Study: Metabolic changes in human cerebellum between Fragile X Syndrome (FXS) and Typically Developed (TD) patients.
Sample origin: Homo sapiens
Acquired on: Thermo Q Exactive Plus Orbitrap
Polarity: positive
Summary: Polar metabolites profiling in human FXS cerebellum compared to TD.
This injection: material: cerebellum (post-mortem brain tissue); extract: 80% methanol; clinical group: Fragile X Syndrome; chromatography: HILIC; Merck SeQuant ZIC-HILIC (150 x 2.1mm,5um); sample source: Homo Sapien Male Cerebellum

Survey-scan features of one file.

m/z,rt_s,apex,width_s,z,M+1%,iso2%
74.097,3,9.6e6,19,-,-,-
72.081,3,3.3e6,18,-,-,-
141.139,15,4.5e5,23,-,-,-
87.092,24,4.3e5,13,-,-,-
158.096,25,3.6e5,23,-,-,-
114.111,25,3.4e5,12,-,-,-
88.076,27,4.8e6,18,-,-,-
74.097,34,6.0e6,22,-,-,-
113.108,34,5.0e6,29,1,7,-
88.076,34,5.0e6,7,-,-,-
171.149,34,3.2e6,28,-,-,-
83.061,34,3.2e5,13,1,7,-
171.113,35,1.4e6,40,-,-,-
87.092,35,4.4e5,12,-,-,-
88.076,38,5.1e6,7,-,-,-
104.107,40,4.9e5,23,-,-,-
144.982,41,3.2e6,6,1,5,44
171.149,44,3.2e6,21,-,-,-
104.071,44,3.2e5,16,-,-,-
96.081,46,4.6e5,47,-,-,-
114.111,46,3.2e5,10,-,-,-
74.097,47,5.2e6,9,-,-,-
88.076,52,5.2e6,18,-,-,-
171.113,52,1.3e6,9,-,-,-
83.061,53,3.0e5,6,1,8,-
158.096,54,3.5e5,35,-,-,-
144.982,57,3.5e6,6,1,4,46
83.061,59,3.5e5,25,-,-,-
171.149,62,2.9e6,7,-,-,-
104.107,63,5.7e5,21,-,-,-
171.113,68,1.3e6,13,-,-,-
104.107,68,5.9e5,6,-,-,-
113.108,69,5.2e6,37,1,7,-
118.086,69,6.8e5,18,-,-,-
74.097,72,5.9e6,38,1,5,-
158.096,72,3.4e5,7,-,-,-
87.092,72,3.3e5,346,1,6,-
171.149,74,3.1e6,10,-,-,-
171.113,74,1.4e6,31,-,-,-
114.111,74,3.6e5,18,-,-,-
72.081,75,8.4e5,32,-,-,-
104.071,78,3.3e5,37,-,-,-
146.980,79,3.6e5,7,-,-,-
88.076,81,5.2e6,7,-,-,-
158.096,82,3.5e5,9,-,-,-
171.149,84,3.2e6,13,-,-,-
100.112,84,5.8e5,164,-,-,-
83.061,84,3.1e5,15,-,-,-
88.076,91,4.9e6,6,-,-,-
171.149,91,3.1e6,6,-,-,-
118.086,91,7.0e5,18,-,-,-
74.097,94,5.1e6,13,-,-,-
104.107,94,5.3e5,10,1,8,-
113.108,97,4.7e6,7,-,-,-
74.097,101,5.0e6,7,-,-,-
122.081,104,2.9e6,102,-,-,-
113.108,106,4.8e6,10,-,-,-
836.543,113,3.1e5,12,1,55,-
790.559,115,6.0e5,13,1,47,14
708.512,115,5.4e5,10,1,51,13
393.286,119,5.3e6,9,1,22,3
421.317,119,1.8e6,9,1,25,4
376.259,119,1.5e6,9,1,23,3
449.348,119,3.4e5,9,1,24,-
113.108,120,4.6e6,29,-,-,-
130.159,120,1.5e6,29,-,-,-
171.113,120,1.3e6,42,-,-,-
122.081,122,2.7e6,23,-,-,-
144.982,122,1.2e6,6,-,-,-
146.980,122,5.4e5,6,-,-,-
570.283,123,3.6e5,10,1,36,-
183.078,126,3.2e5,12,-,-,-
144.982,129,8.5e5,6,-,-,-
146.980,129,3.9e5,6,-,-,-
88.076,131,5.2e6,19,-,-,-
115.123,131,1.2e6,40,-,-,-
496.340,134,1.5e6,12,1,27,5
354.127,136,7.0e5,9,1,23,5
244.191,138,1.1e6,6,1,15,-
226.180,138,9.6e5,7,1,14,-
279.170,138,8.7e5,10,1,17,-
289.249,138,5.6e5,7,1,14,-
74.097,141,4.8e6,13,-,-,-
245.186,142,3.7e6,9,1,15,-
265.155,144,2.3e6,7,1,14,-
199.108,144,4.2e5,6,-,-,-
231.170,145,1.2e7,6,1,12,-
657.235,145,2.6e6,9,1,25,7
263.143,145,1.4e6,7,1,12,6
274.092,145,1.3e6,9,1,12,-
366.139,145,1.2e6,7,1,14,-
302.196,145,1.1e6,6,1,13,-
292.103,145,7.3e5,9,1,12,-
919.493,145,6.3e5,7,2,96,-
239.149,145,4.6e5,6,-,-,-
318.181,145,3.4e5,7,1,17,-
239.139,145,3.1e5,9,1,14,-
302.207,145,3.0e5,7,-,-,-
122.081,147,3.8e6,7,-,-,-
249.127,147,2.4e6,9,1,11,5
